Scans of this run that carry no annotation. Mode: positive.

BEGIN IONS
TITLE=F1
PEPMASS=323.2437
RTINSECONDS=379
67.0533 8
82.0648 6
95.0862 9
100.0830 7
107.0868 9
109.1019 7
117.0396 8
135.0477 11
145.0293 13
163.0413 100
END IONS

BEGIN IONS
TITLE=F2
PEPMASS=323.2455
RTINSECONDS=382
81.0699 11
83.0835 13
95.0867 19
97.0288 12
121.1060 10
135.0463 12
145.0319 18
147.1143 7
149.1276 9
163.0391 100
END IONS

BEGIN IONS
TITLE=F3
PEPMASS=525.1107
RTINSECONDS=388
127.1218 6
149.0851 7
167.1129 7
177.0472 6
278.1743 6
305.2850 6
311.1494 9
363.0690 100
364.0717 14
365.0735 6
END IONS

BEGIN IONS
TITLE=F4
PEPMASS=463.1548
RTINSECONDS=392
121.0722 5
134.0656 4
147.0462 30
163.0390 100
164.0408 17
181.0508 6
184.1462 5
291.0886 4
309.0995 8
325.1060 13
END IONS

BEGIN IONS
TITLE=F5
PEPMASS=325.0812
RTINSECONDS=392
95.0875 11
107.0813 12
109.1001 9
121.1012 10
135.0409 12
136.0545 8
145.0267 22
163.0401 100
164.0433 17
306.2895 11
END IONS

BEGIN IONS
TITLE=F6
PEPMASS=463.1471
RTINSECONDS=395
147.0436 22
148.0482 5
163.0404 100
164.0417 16
181.0529 13
307.0789 5
309.0998 7
310.0973 5
325.0876 18
END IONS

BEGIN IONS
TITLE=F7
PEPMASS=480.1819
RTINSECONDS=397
163.0384 100
164.0412 11
181.0471 6
307.0858 4
317.0641 20
318.0638 7
325.0896 8
END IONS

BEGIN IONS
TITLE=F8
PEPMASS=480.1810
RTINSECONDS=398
85.0278 6
109.0221 4
163.0389 100
164.0422 15
165.0393 5
181.0490 12
307.0787 6
317.0686 12
325.0883 8
326.0912 6
END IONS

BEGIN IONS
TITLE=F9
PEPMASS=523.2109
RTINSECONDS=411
93.0675 30
121.1005 100
149.0970 67
167.1041 26
177.0542 21
195.0668 16
293.1386 21
297.1476 20
311.1544 32
325.1456 14
END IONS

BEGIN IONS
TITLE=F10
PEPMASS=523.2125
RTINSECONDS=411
93.0689 37
107.0851 21
121.0992 100
122.1029 13
149.0966 90
167.1034 25
177.0560 26
293.1338 21
311.1537 39
325.1425 14
END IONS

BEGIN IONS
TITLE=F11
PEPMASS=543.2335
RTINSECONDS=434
121.1004 13
123.1168 32
169.1225 100
170.1227 13
175.0383 16
177.0540 63
195.0643 15
331.1750 25
345.1776 11
489.2033 11
END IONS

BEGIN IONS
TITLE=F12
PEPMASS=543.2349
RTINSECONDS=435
123.1167 47
127.0377 11
169.1224 99
170.1247 13
175.0423 17
177.0541 100
195.0643 14
331.1703 48
345.1725 14
489.2132 16
END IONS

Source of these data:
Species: Eremophila abietina
Mass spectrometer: micrOTOF-Q II
Preparation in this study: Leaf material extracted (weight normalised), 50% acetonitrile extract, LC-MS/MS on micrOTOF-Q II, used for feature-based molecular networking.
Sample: phylogenetic clade: h11; material: leaf extract; setting: eremean
Study: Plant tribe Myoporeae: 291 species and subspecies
